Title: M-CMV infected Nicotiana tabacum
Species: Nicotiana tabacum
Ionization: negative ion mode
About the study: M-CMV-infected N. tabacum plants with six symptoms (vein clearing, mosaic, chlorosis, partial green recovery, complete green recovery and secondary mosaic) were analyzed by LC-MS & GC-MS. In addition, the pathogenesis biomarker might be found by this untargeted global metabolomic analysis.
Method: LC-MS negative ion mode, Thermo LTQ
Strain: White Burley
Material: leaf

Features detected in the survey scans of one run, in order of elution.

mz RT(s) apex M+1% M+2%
349.2 318 3.4e3 32 -
233.3 318 3.1e3 - -
362.5 318 1.7e3 - -
370.5 318 1.2e3 - -
956.5 318 1.2e3 - -
654.6 318 1.2e3 - -
746.5 318 9.6e2 - -
863.4 318 9.0e2 - -
261.3 318 7.9e2 - -
247.3 318 6.3e2 - -
250.5 318 4.7e3 - -
742.7 318 1.5e3 - -
456.8 318 1.3e3 - -
817.8 318 1.3e3 - -
707.5 318 1.3e3 - -
652.8 318 1.3e3 - -
831.1 318 1.2e3 - -
974.4 318 1.1e3 - -
286.3 318 9.3e2 - -
728.6 318 9.2e2 - -
794.7 318 7.2e2 - -
237.4 318 4.1e3 - -
398.6 318 3.6e3 - -
225.3 318 3.2e3 - -
695.1 318 1.9e3 - -
526.5 318 1.9e3 - -
439.6 318 1.9e3 - -
90.1 318 1.7e3 - -
244.3 318 1.1e3 - -
686.7 318 9.7e2 - -
573.4 319 4.0e3 - -
674.6 319 3.0e3 - -
673.4 319 2.7e3 - -
813.6 319 2.2e3 50 -
732.7 319 1.7e3 - -
428.6 319 1.5e3 - -
525.6 319 1.4e3 - -
944.5 319 1.1e3 - -
382.5 319 9.0e2 - -
747.6 319 4.1e3 - -
946.1 319 3.9e3 - -
949.0 319 2.5e3 51 -
715.7 319 1.6e3 - -
824.7 319 1.3e3 - -
789.0 319 1.1e3 - -
471.5 319 1.0e3 - -
413.2 320 3.0e3 - -
847.4 320 2.2e3 - -
440.5 320 2.0e3 - -
872.7 320 1.5e3 - -
598.5 320 1.4e3 - -
599.5 320 1.4e3 - -
584.5 320 1.3e3 - -
963.3 320 1.2e3 - -
842.7 320 1.1e3 - -
453.4 320 1.1e3 - -
555.4 320 9.4e2 - -
541.6 320 3.0e3 40 -
716.9 320 2.4e3 - -
539.6 320 2.3e3 - -
693.5 320 1.7e3 - -
305.4 320 1.3e3 - -
795.3 320 1.2e3 - -
585.5 320 1.2e3 - -
815.7 320 9.9e2 - -
621.1 321 4.8e3 - -
613.6 321 4.2e3 56 -
845.7 321 3.9e3 64 -
592.6 321 3.8e3 - -
680.5 321 2.7e3 - -
371.3 321 2.0e3 - -
527.5 321 1.7e3 - -
540.8 321 1.6e3 - -
836.7 321 1.2e3 - -
306.5 321 1.0e3 - -
491.1 321 8.1e2 - -
323.4 321 3.8e3 - -
613.3 321 3.7e3 64 -
712.8 321 3.1e3 - -
804.8 321 2.3e3 - -
758.6 321 2.3e3 - -
604.7 321 2.3e3 45 -
988.1 321 1.9e3 - -
703.4 321 1.3e3 - -
696.4 321 9.4e2 - -
623.2 321 8.8e2 - -
756.6 322 3.7e3 78 -
676.5 322 2.4e3 - -
806.5 322 1.8e3 - -
778.7 322 1.0e3 - -
96.1 322 1.0e3 - -
421.4 322 3.5e3 - -
685.5 322 3.2e3 30 -
518.5 322 2.9e3 - -
219.3 322 2.0e3 - -
104.0 322 1.4e3 - -
402.4 322 1.1e3 - -
366.4 322 9.9e2 - -
195.2 322 8.1e2 - -
649.2 323 4.9e3 - -
629.4 323 4.4e3 37 -
983.2 323 3.6e3 60 -
434.5 323 3.1e3 - -
239.3 323 2.7e3 - -
632.6 323 2.3e3 - -
961.2 323 2.1e3 - -
377.3 323 2.1e3 - -
275.3 323 1.8e3 - -
480.4 323 1.4e3 - -
971.4 323 1.4e3 - -
705.6 323 1.3e3 - -
352.4 323 4.5e3 - -
841.7 323 4.5e3 - -
874.0 323 4.4e3 - -
700.7 323 4.0e3 - -
172.3 323 3.9e3 - -
733.6 323 3.6e3 27 -
338.5 323 2.5e3 - -
399.0 323 2.3e3 - -
316.3 323 2.2e3 - -
917.5 323 2.1e3 - -
474.6 323 2.1e3 - -
960.3 323 1.9e3 - -
600.4 323 1.9e3 - -
528.7 323 1.6e3 - -
303.3 323 1.5e3 - -
699.6 323 3.6e3 - -
250.5 323 3.3e3 - -
652.9 323 2.3e3 - -
482.5 323 2.2e3 - -
885.6 323 1.6e3 - -
493.5 323 1.5e3 - -
667.7 324 3.2e3 - -
408.5 324 2.5e3 - -
981.4 324 2.2e3 - -
406.5 324 2.0e3 - -
853.5 324 2.0e3 - -
787.2 324 1.2e3 - -
538.6 324 1.0e3 - -
397.4 324 3.9e3 - -
376.3 324 3.3e3 - -
351.4 324 3.0e3 - -
713.7 324 2.9e3 - -
106.2 324 2.7e3 - -
407.4 324 2.1e3 - -
859.7 324 2.1e3 - -
128.1 324 2.0e3 - -
727.7 324 1.9e3 63 -
392.4 324 1.3e3 - -
479.5 324 1.1e3 - -
625.2 324 1.0e3 - -
524.5 324 6.6e2 - -
747.0 325 2.6e3 - -
720.7 325 2.0e3 - -
521.5 325 1.9e3 - -
899.2 325 1.8e3 - -
491.4 325 1.7e3 - -
363.5 325 1.5e3 - -
892.5 325 1.2e3 - -
207.2 325 1.2e3 - -
411.4 325 4.9e3 - -
639.7 325 4.8e3 - -
771.6 325 4.5e3 - -
579.6 325 3.8e3 38 -
810.9 325 3.7e3 - -
441.5 325 3.6e3 44 -
457.3 325 2.8e3 - -
609.3 325 2.6e3 - -
412.5 325 2.6e3 - -
755.5 325 2.4e3 - -
725.6 325 2.4e3 - -
756.6 325 2.3e3 - -
702.9 325 2.2e3 - -
399.4 325 1.8e3 - -
611.3 325 1.8e3 - -
691.2 325 1.6e3 - -
816.7 325 1.2e3 - -
211.2 325 9.5e2 - -
385.7 325 4.0e3 - -
809.7 325 3.7e3 - -
476.6 325 2.9e3 - -
541.5 325 2.4e3 52 -
276.3 325 2.1e3 - -
794.5 325 1.5e3 - -
287.4 325 1.4e3 - -
286.4 326 3.9e3 - -
770.7 326 2.7e3 - -
379.5 326 2.4e3 - -
527.6 326 1.8e3 - -
529.6 326 1.8e3 - -
891.6 326 1.6e3 - -
836.6 326 1.5e3 - -
850.7 326 1.5e3 67 -
438.7 326 1.4e3 - -
867.6 326 1.0e3 - -
908.9 326 4.1e3 - -
847.1 326 2.8e3 - -
511.6 326 2.5e3 54 -
664.9 326 2.2e3 - -
453.4 326 1.4e3 - -
